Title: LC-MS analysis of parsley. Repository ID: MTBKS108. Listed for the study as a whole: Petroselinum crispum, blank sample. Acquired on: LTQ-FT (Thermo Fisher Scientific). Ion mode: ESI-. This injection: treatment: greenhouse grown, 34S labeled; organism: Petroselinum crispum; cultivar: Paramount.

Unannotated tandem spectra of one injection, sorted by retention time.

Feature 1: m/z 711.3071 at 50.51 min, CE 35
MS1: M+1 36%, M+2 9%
> 20 %: 667.3123

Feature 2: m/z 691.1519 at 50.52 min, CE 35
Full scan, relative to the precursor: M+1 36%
5–20 %: 630.4838, 646.2949 | > 20 %: 590.3601, 647.2512, 563.2639, 673.3994, 659.4008, 589.3463, 515.3973, 545.3610

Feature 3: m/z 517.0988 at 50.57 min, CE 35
> 20 %: 473.3085, 313.2183, 475.3463, 269.0535, 355.2265, 487.2735, 399.0179, 499.2656, 483.9653, 395.2169

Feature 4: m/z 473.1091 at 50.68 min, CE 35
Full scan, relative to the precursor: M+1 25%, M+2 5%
5–20 %: 311.1567 | > 20 %: 269.1281, 268.1712

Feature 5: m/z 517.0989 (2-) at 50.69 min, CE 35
≤ 5 %: 457.3333 | 5–20 %: 472.8871, 381.1885, 431.1703, 854.0623, 499.2911, 401.5168, 337.4150, 475.3353 | > 20 %: 269.1271

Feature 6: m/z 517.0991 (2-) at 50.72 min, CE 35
5–20 %: 472.8130, 499.1210, 418.0743, 270.1066, 337.0529, 381.1781, 473.4299 | > 20 %: 269.1650, 431.3657, 489.5074

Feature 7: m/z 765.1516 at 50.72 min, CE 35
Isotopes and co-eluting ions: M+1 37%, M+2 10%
≤ 5 %: 720.8902, 746.3809 | 5–20 %: 617.2094, 635.1833 | > 20 %: 677.1810

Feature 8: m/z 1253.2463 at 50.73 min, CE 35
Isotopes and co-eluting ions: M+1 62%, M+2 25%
> 20 %: 1234.1943, 646.8578, 1224.9014, 930.2753, 1209.2063, 1216.2228

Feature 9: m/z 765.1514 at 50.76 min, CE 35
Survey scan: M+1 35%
≤ 5 %: 704.3110, 617.5765, 269.1066, 564.3365 | 5–20 %: 749.3095, 546.2149, 616.9681, 635.2534, 747.3574 | > 20 %: 677.1579

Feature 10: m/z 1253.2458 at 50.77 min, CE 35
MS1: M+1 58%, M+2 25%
> 20 %: 1077.5509, 655.4524, 1207.4331

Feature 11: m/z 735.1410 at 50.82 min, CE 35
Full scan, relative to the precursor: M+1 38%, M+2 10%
> 20 %: 690.3894, 559.2665, 558.4958, 555.3431, 649.2118, 716.4363, 455.2787, 447.0898, 539.4953, 636.9836

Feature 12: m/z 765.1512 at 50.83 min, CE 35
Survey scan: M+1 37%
≤ 5 %: 564.2546, 269.2053, 720.4238 | 5–20 %: 617.1583, 546.2504, 704.0384, 746.3357, 747.3432, 635.0861 | > 20 %: 677.0811

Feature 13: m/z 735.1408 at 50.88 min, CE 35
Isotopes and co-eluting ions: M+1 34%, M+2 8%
> 20 %: 691.3594, 716.3104, 559.1693, 647.2657, 717.2719, 649.1922, 555.4995, 563.1638, 705.3945, 703.6253

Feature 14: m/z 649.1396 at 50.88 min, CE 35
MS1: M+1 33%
≤ 5 %: 472.2628, 631.4438 | 5–20 %: 630.4293, 473.4405, 605.0800, 587.2794 | > 20 %: 607.2940, 589.2747, 588.3725, 606.1205

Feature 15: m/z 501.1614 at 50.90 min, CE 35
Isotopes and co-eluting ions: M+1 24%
5–20 %: 417.2323 | > 20 %: 399.0906

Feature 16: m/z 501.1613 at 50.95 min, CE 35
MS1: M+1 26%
5–20 %: 417.2608 | > 20 %: 399.1285

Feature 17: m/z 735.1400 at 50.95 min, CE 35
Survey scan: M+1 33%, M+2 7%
≤ 5 %: 671.9371 | 5–20 %: 690.6126, 559.4329, 717.3488, 716.2337, 558.7663, 699.4257, 611.1006 | > 20 %: 647.2089, 691.3579

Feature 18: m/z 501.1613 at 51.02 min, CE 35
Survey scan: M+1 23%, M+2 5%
5–20 %: 417.1855 | > 20 %: 399.0816

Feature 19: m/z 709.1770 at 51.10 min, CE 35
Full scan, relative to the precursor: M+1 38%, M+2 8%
5–20 %: 563.1439 | > 20 %: 545.1818

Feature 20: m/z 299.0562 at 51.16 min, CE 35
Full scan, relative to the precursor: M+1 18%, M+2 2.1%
> 20 %: 284.0817

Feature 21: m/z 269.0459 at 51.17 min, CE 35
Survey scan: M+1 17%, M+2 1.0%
5–20 %: 181.0500, 151.0176, 195.9398 | > 20 %: 225.1066, 197.0905, 149.0419, 201.1018, 183.1240, 224.2236, 227.0323

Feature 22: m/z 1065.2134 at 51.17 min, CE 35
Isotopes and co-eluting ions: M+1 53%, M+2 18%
5–20 %: 595.5247, 503.0248, 771.2708, 430.2646, 591.7549 | > 20 %: 889.3806, 1047.4641, 753.6987, 813.6776, 1022.2808

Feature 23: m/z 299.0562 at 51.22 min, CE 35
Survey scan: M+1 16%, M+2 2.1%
> 20 %: 284.0646

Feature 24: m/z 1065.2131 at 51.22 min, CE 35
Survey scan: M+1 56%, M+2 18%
5–20 %: 893.5499 | > 20 %: 889.4014, 563.2596, 933.4268, 771.5519, 473.0431, 503.3600, 1047.3264, 1033.5105, 709.4855

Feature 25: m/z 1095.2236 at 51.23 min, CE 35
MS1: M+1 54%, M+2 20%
≤ 5 %: 473.1997, 1077.4543 | 5–20 %: 587.2366, 918.7310, 605.1942, 417.2225, 1051.5139, 503.4224, 1076.6836 | > 20 %: 919.5295

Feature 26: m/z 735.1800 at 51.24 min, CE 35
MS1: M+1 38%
5–20 %: 647.3079, 673.2449 | > 20 %: 691.4018, 717.4005, 690.7741, 559.4528, 649.0668, 285.1322, 705.5062, 716.4085

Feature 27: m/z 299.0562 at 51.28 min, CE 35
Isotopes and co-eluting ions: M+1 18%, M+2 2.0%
> 20 %: 284.0540

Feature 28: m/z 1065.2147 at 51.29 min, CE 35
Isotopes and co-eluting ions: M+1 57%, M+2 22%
> 20 %: 1021.1835, 1029.1313, 595.5361, 605.5199, 459.2534, 888.4830, 1047.6377, 839.4009, 727.4241, 845.3583

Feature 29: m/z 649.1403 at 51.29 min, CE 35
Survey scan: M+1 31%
5–20 %: 606.1553, 605.4682 | > 20 %: 616.3034, 473.4630, 472.2948, 630.3003, 631.3185, 607.2432, 588.3483, 589.2552

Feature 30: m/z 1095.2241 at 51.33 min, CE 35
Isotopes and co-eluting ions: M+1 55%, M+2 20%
≤ 5 %: 892.5944 | 5–20 %: 587.3157, 505.4961, 833.3831, 1035.4241, 1077.6654, 545.3807, 919.9419 | > 20 %: 919.3395, 1051.3718

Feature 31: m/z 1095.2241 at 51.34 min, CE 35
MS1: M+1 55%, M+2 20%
5–20 %: 605.3851, 648.3370, 546.4794 | > 20 %: 919.4196, 920.4415, 1052.4640, 1051.4526, 504.3750, 503.4459, 1078.2969

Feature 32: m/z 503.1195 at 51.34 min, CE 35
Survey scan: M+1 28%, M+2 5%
≤ 5 %: 284.1230 | 5–20 %: 299.2372, 298.1640 | > 20 %: 488.1583

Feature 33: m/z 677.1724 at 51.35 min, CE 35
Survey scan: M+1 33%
≤ 5 %: 643.5881, 635.2473, 601.2927 | 5–20 %: 600.4167, 645.3020, 617.1923 | > 20 %: 633.2026, 644.2558

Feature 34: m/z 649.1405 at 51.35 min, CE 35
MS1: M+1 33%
> 20 %: 473.4210, 607.3912, 589.3334, 616.2542, 631.2932, 630.3743, 472.5333, 605.2293, 618.3769, 586.6812

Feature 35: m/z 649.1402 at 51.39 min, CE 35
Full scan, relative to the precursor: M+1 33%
> 20 %: 473.3532, 616.2964, 630.2567, 631.4488, 589.3813, 588.3449, 607.2073, 472.3562, 606.2381, 587.4344

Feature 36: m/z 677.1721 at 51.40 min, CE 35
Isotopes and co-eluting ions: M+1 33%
≤ 5 %: 601.3608, 635.2176 | 5–20 %: 645.2244, 617.1253 | > 20 %: 633.2519, 644.2062, 600.3079

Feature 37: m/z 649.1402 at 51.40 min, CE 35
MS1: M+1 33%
5–20 %: 617.2698, 589.6591, 487.4078, 608.3271, 517.3528, 588.7788 | > 20 %: 473.3726, 631.3151, 474.4503, 632.2726

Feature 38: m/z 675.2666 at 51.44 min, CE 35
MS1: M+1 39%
> 20 %: 643.1537, 599.3017

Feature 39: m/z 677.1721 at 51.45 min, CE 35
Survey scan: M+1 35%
≤ 5 %: 635.1440, 599.4734 | 5–20 %: 645.2876, 617.1734, 643.5005, 601.3886 | > 20 %: 633.2386, 644.2530, 600.3682

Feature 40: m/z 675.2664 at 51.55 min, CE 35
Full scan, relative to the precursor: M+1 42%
> 20 %: 643.1917, 599.3255

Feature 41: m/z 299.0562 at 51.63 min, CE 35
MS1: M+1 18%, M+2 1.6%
> 20 %: 284.1107

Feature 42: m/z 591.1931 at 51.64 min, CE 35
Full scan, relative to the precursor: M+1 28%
5–20 %: 549.2584, 453.2845, 427.2919, 459.2579, 531.3332, 547.2442 | > 20 %: 415.3278, 445.1862, 573.1483, 529.2958

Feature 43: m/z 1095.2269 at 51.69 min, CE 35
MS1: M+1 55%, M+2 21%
5–20 %: 801.1615, 605.1727, 681.2900, 1064.8151, 677.2542, 586.9550, 1034.7852 | > 20 %: 919.5840, 1051.1179, 1077.4954

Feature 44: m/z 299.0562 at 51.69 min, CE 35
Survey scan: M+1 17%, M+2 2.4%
> 20 %: 284.1000

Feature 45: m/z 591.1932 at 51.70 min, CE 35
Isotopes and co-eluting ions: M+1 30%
5–20 %: 529.4059, 475.3160, 573.1236, 454.7895, 559.8869, 561.0335 | > 20 %: 415.3868, 445.2594, 453.2422, 427.1800

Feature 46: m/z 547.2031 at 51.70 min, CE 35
≤ 5 %: 427.1989, 263.0984 | 5–20 %: 199.1068, 241.1063, 325.2651, 295.0863, 385.1984 | > 20 %: 503.0577, 253.0962, 299.1968

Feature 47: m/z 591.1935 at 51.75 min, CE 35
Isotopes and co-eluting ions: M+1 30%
≤ 5 %: 476.2606, 453.2209 | 5–20 %: 573.3628, 529.3858, 427.2652 | > 20 %: 445.3056, 415.2933

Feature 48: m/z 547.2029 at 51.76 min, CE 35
5–20 %: 325.1829, 295.1266, 385.2814, 487.2355, 263.1180 | > 20 %: 253.1624, 502.9650, 299.1442, 241.0805, 199.1511

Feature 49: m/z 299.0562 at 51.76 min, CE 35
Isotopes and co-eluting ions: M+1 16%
> 20 %: 284.0198

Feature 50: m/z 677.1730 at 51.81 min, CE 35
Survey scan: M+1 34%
≤ 5 %: 591.2941 | > 20 %: 633.1833

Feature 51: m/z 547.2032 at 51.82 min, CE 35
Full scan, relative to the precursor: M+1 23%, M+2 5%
5–20 %: 263.0710, 487.1613 | > 20 %: 253.0665, 503.0179, 199.1264, 241.1100, 299.1165, 325.1735, 269.1245, 385.2391

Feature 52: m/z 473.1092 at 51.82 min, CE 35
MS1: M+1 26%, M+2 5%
5–20 %: 413.0853, 268.0665 | > 20 %: 269.1007

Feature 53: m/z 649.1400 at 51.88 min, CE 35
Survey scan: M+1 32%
> 20 %: 605.2254, 630.3705, 631.3077, 606.1851, 604.1996, 607.1771, 588.2524, 589.2947, 503.2155, 472.3788

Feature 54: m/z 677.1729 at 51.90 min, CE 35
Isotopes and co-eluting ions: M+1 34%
≤ 5 %: 591.1656, 587.1968 | > 20 %: 633.2441

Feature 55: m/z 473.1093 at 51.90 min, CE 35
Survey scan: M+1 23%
5–20 %: 413.2070 | > 20 %: 269.0999, 268.2751

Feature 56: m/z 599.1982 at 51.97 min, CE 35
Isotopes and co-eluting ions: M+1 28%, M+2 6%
5–20 %: 581.3549, 417.1507, 199.1988, 285.1967, 373.2549 | > 20 %: 555.2568, 399.2081

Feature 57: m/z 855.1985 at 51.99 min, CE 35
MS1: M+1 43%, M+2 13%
> 20 %: 591.2726, 699.2376, 681.1655, 811.4113, 837.4236, 623.2037, 485.1553, 663.2488, 810.3542, 650.8702

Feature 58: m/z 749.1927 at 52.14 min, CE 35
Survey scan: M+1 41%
≤ 5 %: 573.4622, 730.3212 | 5–20 %: 647.1218, 687.3915, 731.2826, 703.1602, 701.0997, 300.2111 | > 20 %: 705.0768, 661.1774

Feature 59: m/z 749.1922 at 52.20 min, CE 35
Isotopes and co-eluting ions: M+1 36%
≤ 5 %: 731.2659, 701.1119, 587.2200 | 5–20 %: 687.1546, 647.1791 | > 20 %: 705.0958, 661.1190

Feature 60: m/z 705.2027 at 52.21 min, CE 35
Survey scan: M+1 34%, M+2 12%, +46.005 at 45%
≤ 5 %: 659.1237 | 5–20 %: 605.2411 | > 20 %: 661.1652, 687.2341, 587.2826, 647.2888

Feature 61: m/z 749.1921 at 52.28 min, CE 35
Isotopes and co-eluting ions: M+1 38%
≤ 5 %: 587.1048 | 5–20 %: 687.1933 | > 20 %: 705.0482, 661.1700

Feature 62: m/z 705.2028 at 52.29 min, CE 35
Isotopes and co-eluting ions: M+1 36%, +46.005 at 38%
5–20 %: 587.2173, 605.2038, 647.2523 | > 20 %: 661.1893, 687.0908

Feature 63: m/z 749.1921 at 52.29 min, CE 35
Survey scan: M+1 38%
> 20 %: 705.5230, 706.3565, 611.8898, 563.2553, 732.0817, 573.7750, 727.7665, 731.0933, 587.5616, 690.3761

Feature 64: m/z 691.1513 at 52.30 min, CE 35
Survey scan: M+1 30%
≤ 5 %: 631.2870 | 5–20 %: 658.2972, 515.2646, 673.3172, 591.3707, 532.2892, 659.4602, 648.2640 | > 20 %: 590.2634, 589.2932

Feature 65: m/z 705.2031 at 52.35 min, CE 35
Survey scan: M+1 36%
≤ 5 %: 647.2606 | 5–20 %: 605.2343 | > 20 %: 661.2035, 687.1963, 587.2204

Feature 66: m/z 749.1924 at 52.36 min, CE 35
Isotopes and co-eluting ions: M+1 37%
> 20 %: 731.3470, 705.7490, 707.4948, 659.3234, 702.0890, 706.6630, 714.2159, 423.3716, 680.6957, 538.1183

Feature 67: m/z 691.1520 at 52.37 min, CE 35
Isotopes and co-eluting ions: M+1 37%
≤ 5 %: 648.4321 | 5–20 %: 591.4174, 658.3013, 515.3480, 673.4520, 630.5680, 659.3343, 672.5718 | > 20 %: 590.3529, 589.3004

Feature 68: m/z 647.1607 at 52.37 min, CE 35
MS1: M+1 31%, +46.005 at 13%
> 20 %: 587.1774, 605.1412

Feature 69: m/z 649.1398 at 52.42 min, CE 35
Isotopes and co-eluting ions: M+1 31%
≤ 5 %: 630.4233, 605.3660 | 5–20 %: 473.2933, 587.1708, 606.1131, 631.2819 | > 20 %: 589.4092, 588.6920, 607.1999, 313.1406

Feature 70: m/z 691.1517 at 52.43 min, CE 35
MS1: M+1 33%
5–20 %: 631.3190 | > 20 %: 590.4142, 589.5412, 658.2275, 673.4058, 515.2772, 659.2812, 647.2300, 591.4577, 586.9254

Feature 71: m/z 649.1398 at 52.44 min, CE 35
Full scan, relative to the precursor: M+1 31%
> 20 %: 590.1883, 473.3256, 313.2031, 607.7484, 589.4662, 474.2823, 588.3444, 608.4464, 314.2449, 605.4553

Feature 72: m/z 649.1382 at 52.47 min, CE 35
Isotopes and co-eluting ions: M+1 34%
≤ 5 %: 297.1198, 473.3876 | 5–20 %: 355.1160, 587.4850, 298.1541 | > 20 %: 313.1530, 589.1901, 588.2032, 607.1444, 606.2228

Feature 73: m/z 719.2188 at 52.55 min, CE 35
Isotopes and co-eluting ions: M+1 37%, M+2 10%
5–20 %: 449.3317 | > 20 %: 545.1772, 563.1924, 269.0910

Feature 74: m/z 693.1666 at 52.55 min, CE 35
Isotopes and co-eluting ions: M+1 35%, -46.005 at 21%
5–20 %: 661.3121, 633.4221, 674.1983, 643.2637, 631.3729, 660.1511, 516.6692 | > 20 %: 517.4199, 675.2582, 649.2612

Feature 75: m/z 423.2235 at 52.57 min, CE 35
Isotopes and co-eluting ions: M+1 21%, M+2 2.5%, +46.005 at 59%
5–20 %: 160.9908 | > 20 %: 291.1431

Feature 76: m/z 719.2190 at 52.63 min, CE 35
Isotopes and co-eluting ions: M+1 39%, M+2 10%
5–20 %: 449.2416 | > 20 %: 545.1837, 563.2093, 269.1266

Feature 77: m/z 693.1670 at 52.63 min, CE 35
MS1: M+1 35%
5–20 %: 633.2971, 661.3116, 674.4658, 657.4148, 660.2561, 639.2617, 648.3433 | > 20 %: 517.3633, 675.2938, 649.3306

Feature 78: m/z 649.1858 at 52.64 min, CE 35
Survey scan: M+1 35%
≤ 5 %: 297.0952, 605.1962, 588.4121, 516.9542 | 5–20 %: 607.2903, 355.1154, 298.1062, 589.2567, 606.4257 | > 20 %: 313.1277

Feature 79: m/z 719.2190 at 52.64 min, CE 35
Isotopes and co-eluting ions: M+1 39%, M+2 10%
≤ 5 %: 270.1677 | 5–20 %: 564.2230, 449.2472 | > 20 %: 545.2168, 563.2151, 269.1365, 546.3165

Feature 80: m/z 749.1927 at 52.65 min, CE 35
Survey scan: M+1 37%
5–20 %: 573.2000, 731.2985, 555.3089, 659.3596 | > 20 %: 705.0828, 537.3414, 525.1987, 703.1345, 661.2539, 663.1454

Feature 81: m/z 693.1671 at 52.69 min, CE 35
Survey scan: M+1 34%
5–20 %: 657.2098, 674.3796, 631.4036, 643.1771, 613.2530 | > 20 %: 517.4354, 675.3336, 649.1148, 633.2636, 661.1850

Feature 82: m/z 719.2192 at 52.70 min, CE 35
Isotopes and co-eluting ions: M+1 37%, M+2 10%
5–20 %: 449.2122 | > 20 %: 545.2230, 563.2173, 269.0827

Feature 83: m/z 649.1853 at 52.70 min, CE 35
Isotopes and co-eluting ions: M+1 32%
≤ 5 %: 588.2465, 297.0447, 517.0579 | 5–20 %: 607.2497, 355.1253, 589.2689, 298.1422, 606.4536, 605.2205 | > 20 %: 313.1418

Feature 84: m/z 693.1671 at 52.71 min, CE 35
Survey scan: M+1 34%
5–20 %: 661.3683, 676.3905, 518.4280, 649.3311, 643.3146, 662.5007, 658.4061 | > 20 %: 517.4126, 675.2943, 633.3373

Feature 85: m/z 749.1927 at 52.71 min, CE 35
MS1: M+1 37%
5–20 %: 703.0195, 687.2849 | > 20 %: 705.3284, 661.1946, 704.6989, 731.3416, 537.2636, 663.3107, 730.4037, 658.1057

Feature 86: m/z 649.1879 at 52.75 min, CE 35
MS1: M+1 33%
≤ 5 %: 297.1198, 605.2784 | 5–20 %: 355.1394, 589.3031, 298.1537, 606.1761, 588.1945 | > 20 %: 313.2153, 607.1870

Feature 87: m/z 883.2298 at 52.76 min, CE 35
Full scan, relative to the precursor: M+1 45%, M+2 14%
≤ 5 %: 291.2369 | 5–20 %: 367.1631 | > 20 %: 839.1160

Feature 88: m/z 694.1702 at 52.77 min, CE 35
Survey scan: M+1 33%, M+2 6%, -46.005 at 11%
5–20 %: 661.2795, 649.2145, 657.2042, 634.3217 | > 20 %: 517.4114, 675.2225, 633.4241, 676.2705, 518.3261, 643.2012

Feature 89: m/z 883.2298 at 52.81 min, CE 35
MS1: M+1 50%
5–20 %: 367.1212, 291.0908 | > 20 %: 839.2117

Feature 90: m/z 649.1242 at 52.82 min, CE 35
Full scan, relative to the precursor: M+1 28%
≤ 5 %: 297.0959, 473.4156 | 5–20 %: 606.2042, 588.2349, 355.1694, 589.2047, 298.0942 | > 20 %: 313.1199, 607.1464

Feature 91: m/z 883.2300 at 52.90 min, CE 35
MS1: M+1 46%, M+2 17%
≤ 5 %: 659.0543 | 5–20 %: 367.1357, 291.1242 | > 20 %: 839.0914

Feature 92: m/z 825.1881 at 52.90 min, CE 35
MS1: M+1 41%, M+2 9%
≤ 5 %: 648.1876, 786.3196 | 5–20 %: 780.0524, 806.2346, 795.3801, 777.3243, 807.3700, 649.3611, 765.4897 | > 20 %: 781.2293

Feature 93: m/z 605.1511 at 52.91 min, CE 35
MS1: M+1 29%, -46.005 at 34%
≤ 5 %: 311.1531 | 5–20 %: 443.2036 | > 20 %: 269.1109, 563.2162, 545.2191, 473.1924

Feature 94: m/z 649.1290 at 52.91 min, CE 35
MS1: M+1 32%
5–20 %: 588.2598, 355.0731, 298.1407, 631.3251, 605.3863 | > 20 %: 313.1030, 607.1642, 473.2527, 589.2159, 606.2360

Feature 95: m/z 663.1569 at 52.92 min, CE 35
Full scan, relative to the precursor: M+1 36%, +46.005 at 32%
≤ 5 %: 588.1030 | > 20 %: 563.1821, 587.2305, 631.1360

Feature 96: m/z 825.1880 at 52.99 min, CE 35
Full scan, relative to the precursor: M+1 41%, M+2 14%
5–20 %: 485.1443, 807.3792, 780.5947, 806.5335, 749.3900, 649.4625, 663.2881, 762.4210, 662.1433 | > 20 %: 781.2285

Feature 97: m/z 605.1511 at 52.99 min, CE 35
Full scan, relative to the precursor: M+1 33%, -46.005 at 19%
≤ 5 %: 311.1628 | 5–20 %: 443.1553 | > 20 %: 269.0863, 563.1375, 545.1345, 473.1676

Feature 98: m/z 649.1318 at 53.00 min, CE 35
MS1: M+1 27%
5–20 %: 606.1595, 605.1707, 355.1547, 298.1563, 631.2659 | > 20 %: 313.0904, 589.2272, 607.1561, 473.3120, 588.3558

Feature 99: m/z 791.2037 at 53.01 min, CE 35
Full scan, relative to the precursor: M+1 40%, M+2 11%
> 20 %: 747.1578

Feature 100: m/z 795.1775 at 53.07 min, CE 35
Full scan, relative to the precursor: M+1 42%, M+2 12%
≤ 5 %: 618.4185 | > 20 %: 751.0814
